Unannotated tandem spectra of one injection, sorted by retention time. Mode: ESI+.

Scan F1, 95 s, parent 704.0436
# Product m/z	INTENSITY
602.0222	14
644.0110	100
645.0142	21

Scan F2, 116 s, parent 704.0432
# Product m/z	INTENSITY
602.0216	9
644.0099	100
645.0170	13

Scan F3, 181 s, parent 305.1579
# Product m/z	INTENSITY
251.9226	6
260.9272	4
263.9076	22
264.9052	4
269.9204	4
281.9170	7
305.1576	100

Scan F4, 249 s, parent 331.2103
# Product m/z	INTENSITY
208.8878	2
269.9182	3
290.9018	2
329.1943	14
331.2097	100

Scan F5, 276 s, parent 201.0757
# Product m/z	INTENSITY
84.9648	5
106.9888	5
140.9621	15
156.9758	8
158.9709	37
168.9643	6
174.9850	13
175.9851	5
176.9815	100
194.9917	47

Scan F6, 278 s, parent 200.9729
# Product m/z	INTENSITY
106.9948	7
114.9501	6
130.9663	5
132.9570	8
140.9595	13
156.9749	5
158.9713	36
168.9677	5
170.9630	8
174.9845	19
176.9802	100
177.9843	5
194.9913	47
195.9920	5

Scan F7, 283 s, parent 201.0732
# Product m/z	INTENSITY
114.9474	7
138.9654	5
140.9609	10
158.9710	43
174.9875	23
176.9819	100
177.9808	8
194.9917	49

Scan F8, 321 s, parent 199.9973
# Product m/z	INTENSITY
84.9616	7
120.9543	10
138.9608	5
140.9606	17
156.9665	9
158.9696	36
168.9682	5
174.9755	34
176.9802	100
177.9809	8
178.9846	6
194.9910	54
199.9978	8

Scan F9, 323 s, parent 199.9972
# Product m/z	INTENSITY
74.9316	4
140.9597	14
155.9704	4
156.9719	10
158.9699	30
174.9763	28
176.9814	100
194.9924	39

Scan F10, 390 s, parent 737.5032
# Product m/z	INTENSITY
737.5024	100

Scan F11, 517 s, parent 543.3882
# Product m/z	INTENSITY
523.3759	5
541.3665	18
543.3882	100

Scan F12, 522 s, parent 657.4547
# Product m/z	INTENSITY
655.4409	14
657.4597	100

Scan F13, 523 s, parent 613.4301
# Product m/z	INTENSITY
611.4088	14
613.4296	100

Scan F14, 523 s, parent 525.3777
# Product m/z	INTENSITY
523.3594	13
525.3761	100

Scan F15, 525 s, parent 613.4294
# Product m/z	INTENSITY
597.4044	10
598.4099	5
611.4073	21
611.9130	4
613.4301	100

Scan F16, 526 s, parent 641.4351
# Product m/z	INTENSITY
117.0951	5
309.2831	5
641.4355	100

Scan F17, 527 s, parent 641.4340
# Product m/z	INTENSITY
117.0908	5
460.8191	6
641.4376	100

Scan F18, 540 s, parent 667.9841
# Product m/z	INTENSITY
175.1361	100
309.2753	75

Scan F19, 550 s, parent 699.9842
# Product m/z	INTENSITY
117.0929	9
699.9837	100

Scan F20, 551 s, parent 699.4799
# Product m/z	INTENSITY
184.0747	5
311.2958	6
699.4814	100

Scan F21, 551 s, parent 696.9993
# Product m/z	INTENSITY
117.0914	100
175.1360	44
309.2820	37

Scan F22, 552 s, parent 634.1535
# Product m/z	INTENSITY
223.0666	9
224.0648	6
225.0619	12
226.9531	6
227.0390	7
285.0125	12
286.0089	6
300.0626	9
301.0602	16
309.2846	14
356.0678	15
357.0700	21
358.0727	22
359.0687	9
372.1072	7
374.1027	9
631.3949	7
634.1540	100

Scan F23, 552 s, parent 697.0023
# Product m/z	INTENSITY
117.0914	100

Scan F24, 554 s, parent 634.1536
# Product m/z	INTENSITY
223.0645	14
224.0670	8
225.0636	11
226.0470	7
287.0085	9
299.0798	9
300.0652	7
301.0670	11
302.0592	11
356.0730	11
357.0741	19
358.0729	23
359.0638	7
361.0261	12
362.0288	9
374.0999	7
631.4459	11
634.1564	100

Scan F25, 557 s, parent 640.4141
# Product m/z	INTENSITY
87.0458	14
617.4145	7
617.9129	7
637.1497	6
640.4137	100

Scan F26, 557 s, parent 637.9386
# Product m/z	INTENSITY
87.0443	72
203.1290	31
309.2837	56
390.8601	31
634.1561	28
635.1478	100
636.1484	76

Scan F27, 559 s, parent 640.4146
# Product m/z	INTENSITY
87.0452	16
203.1291	5
460.8244	5
617.4103	6
640.4153	100

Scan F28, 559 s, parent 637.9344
# Product m/z	INTENSITY
87.0453	100
226.9499	23
309.2801	34
310.2830	21
617.4212	19
617.9188	19
635.1545	69
636.1478	30

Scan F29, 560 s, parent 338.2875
# Product m/z	INTENSITY
134.0978	33
135.1013	6
266.1932	6
338.2870	100

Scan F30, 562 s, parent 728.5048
# Product m/z	INTENSITY
117.0922	7
175.1326	4
186.1296	4
233.1774	7
728.5037	100

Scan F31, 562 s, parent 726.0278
# Product m/z	INTENSITY
87.0422	47
117.0923	100
175.1345	47
233.1764	55
309.2823	62

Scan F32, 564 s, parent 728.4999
# Product m/z	INTENSITY
117.0931	5
175.1348	4
728.5056	100

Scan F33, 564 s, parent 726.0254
# Product m/z	INTENSITY
117.0931	80
175.1351	100
309.2834	29

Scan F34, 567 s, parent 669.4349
# Product m/z	INTENSITY
87.0445	14
669.4384	100

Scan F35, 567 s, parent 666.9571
# Product m/z	INTENSITY
87.0451	100
145.0872	21
203.1274	25
646.4257	45
663.4421	23

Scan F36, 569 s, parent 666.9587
# Product m/z	INTENSITY
87.0450	100
646.4316	28

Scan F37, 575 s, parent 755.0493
# Product m/z	INTENSITY
117.0933	100
175.1383	65
233.1748	35
309.2847	74

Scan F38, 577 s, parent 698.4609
# Product m/z	INTENSITY
87.0454	10
203.1248	3
675.4599	4
675.9616	3
698.4587	100

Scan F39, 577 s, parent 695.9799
# Product m/z	INTENSITY
87.0452	100
203.1316	45
226.9578	17
475.3022	18

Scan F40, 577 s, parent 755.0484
# Product m/z	INTENSITY
115.0754	59
117.0890	100
175.1353	68
291.2214	57

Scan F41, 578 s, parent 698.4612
# Product m/z	INTENSITY
87.0447	11
144.0676	2
675.4492	4
675.9607	3
698.4593	100

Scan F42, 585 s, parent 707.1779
# Product m/z	INTENSITY
158.9661	6
223.0644	6
285.0161	5
299.0637	10
301.0651	11
355.0794	6
356.0742	7
357.0742	19
361.0292	11
705.4683	8
707.1778	100

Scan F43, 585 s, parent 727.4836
# Product m/z	INTENSITY
87.0450	16
309.2862	8
724.8151	7
725.1586	9
725.5057	6
725.8345	5
727.4815	100

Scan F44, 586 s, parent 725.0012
# Product m/z	INTENSITY
87.0456	100
203.1304	48
309.2864	43

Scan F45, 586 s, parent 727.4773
# Product m/z	INTENSITY
87.0452	12
203.1279	7
309.2840	6
704.4830	7
705.4868	3
725.1544	5
725.5085	8
725.8406	7
727.4827	100

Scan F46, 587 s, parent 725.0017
# Product m/z	INTENSITY
87.0451	100
200.1237	26
203.1314	33
309.2825	21

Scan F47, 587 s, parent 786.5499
# Product m/z	INTENSITY
115.0766	6
117.0929	9
783.5528	7
783.8820	14
784.2189	11
784.5523	10
784.8791	7
786.5468	100

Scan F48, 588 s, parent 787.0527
# Product m/z	INTENSITY
117.0932	9
175.1349	12
186.1293	8
233.1796	8
283.2665	5
783.5542	16
783.8848	22
784.2246	19
784.8900	5
785.5334	24
787.0556	100

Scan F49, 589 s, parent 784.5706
# Product m/z	INTENSITY
117.0914	83
175.1354	100
233.1790	57
782.8669	39

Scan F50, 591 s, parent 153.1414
# Product m/z	INTENSITY
96.0844	7
111.0950	3
125.1094	11
153.1412	100

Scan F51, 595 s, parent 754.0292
# Product m/z	INTENSITY
87.0462	100

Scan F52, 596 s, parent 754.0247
# Product m/z	INTENSITY
87.0444	100
145.0870	16
200.1238	22
203.1308	27

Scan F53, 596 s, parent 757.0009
# Product m/z	INTENSITY
87.0456	17
145.0894	3
203.1328	5
261.1700	3
319.2132	3
734.0022	3
757.0052	100

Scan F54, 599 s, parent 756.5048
# Product m/z	INTENSITY
87.0459	16
145.0867	2
157.1242	2
203.1300	8
229.1473	2
417.2543	3
733.4939	2
756.5059	100

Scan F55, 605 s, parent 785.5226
# Product m/z	INTENSITY
87.0444	12
145.0878	5
175.1339	6
200.1231	5
757.0083	6
783.4909	5
783.5536	14
783.8807	16
785.5251	100

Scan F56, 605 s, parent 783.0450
# Product m/z	INTENSITY
87.0453	100
117.0942	40
203.1315	69
475.2846	30
763.5048	32

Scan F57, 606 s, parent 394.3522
# Product m/z	INTENSITY
134.0982	11
135.1018	1
158.9646	1
322.2159	1
322.2590	4
323.2633	4
394.3525	100

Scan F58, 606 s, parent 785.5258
# Product m/z	INTENSITY
87.0451	19
117.0903	4
145.0907	3
203.1303	6
261.1782	4
762.5178	3
783.5402	8
783.8822	14
785.5257	100

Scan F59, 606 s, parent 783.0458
# Product m/z	INTENSITY
87.0443	100
145.0889	19
186.1273	11
200.1240	14
203.1323	22
229.1445	16
233.1807	10
475.3002	11
762.5199	12

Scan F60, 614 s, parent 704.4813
# Product m/z	INTENSITY
157.1244	13
184.8966	5
681.9781	5
701.4727	5
702.4797	5
704.4786	100

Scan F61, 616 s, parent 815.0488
# Product m/z	INTENSITY
87.0453	25
145.0873	6
200.1216	4
203.1279	9
765.5005	4
815.0497	100

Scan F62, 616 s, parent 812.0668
# Product m/z	INTENSITY
87.0453	100
175.1321	22
200.1242	25
203.1299	44
475.3078	18

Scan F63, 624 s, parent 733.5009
# Product m/z	INTENSITY
87.0457	7
157.1238	11
226.9545	6
730.4888	6
731.4945	8
733.5008	100

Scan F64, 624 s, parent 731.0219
# Product m/z	INTENSITY
87.0456	34
157.1235	80
727.4767	77
727.9872	100
728.4764	64
728.9943	24
729.3881	25
729.4828	48

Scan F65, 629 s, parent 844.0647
# Product m/z	INTENSITY
87.0459	22
145.0888	3
200.1261	4
203.1286	7
821.0579	3
841.6014	3
844.0660	100

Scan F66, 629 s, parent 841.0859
# Product m/z	INTENSITY
87.0451	100
145.0878	12
200.1234	30
203.1303	35
229.1429	13
233.1807	14
258.1627	20
261.1736	26
417.2513	13
838.5515	14
841.0957	13

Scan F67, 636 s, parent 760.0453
# Product m/z	INTENSITY
157.1225	21
158.1276	20
226.9525	44
740.0521	20
756.5107	83
757.0046	65
757.4533	21
757.5072	100
758.0067	19

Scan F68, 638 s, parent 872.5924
# Product m/z	INTENSITY
87.0449	21
203.1321	6
319.2137	5
870.6082	7
872.5873	100

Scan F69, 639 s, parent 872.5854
# Product m/z	INTENSITY
87.0461	20
200.1240	4
203.1296	4
261.1711	3
319.2163	3
870.6200	4
872.5885	100

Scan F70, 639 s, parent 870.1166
# Product m/z	INTENSITY
87.0459	100
117.0932	22
203.1309	69
229.1465	39
233.1786	29
261.1807	22
870.1050	39

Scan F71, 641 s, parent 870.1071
# Product m/z	INTENSITY
87.0444	100
145.0881	19
203.1295	34
226.9591	14
261.1739	23

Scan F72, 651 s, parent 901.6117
# Product m/z	INTENSITY
87.0449	9
200.1237	7
226.9534	9
899.1179	5
901.6086	100

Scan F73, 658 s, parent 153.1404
# Product m/z	INTENSITY
96.0829	11
98.0855	4
125.1089	10
153.1404	100

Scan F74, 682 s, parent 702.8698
# Product m/z	INTENSITY
90.9783	7
158.9663	17
216.9247	7
226.9547	100
227.9586	4
362.9331	13
430.9225	6
699.4583	9
700.4434	5

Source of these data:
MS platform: maXis
Method: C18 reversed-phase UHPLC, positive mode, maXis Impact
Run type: blank
Project: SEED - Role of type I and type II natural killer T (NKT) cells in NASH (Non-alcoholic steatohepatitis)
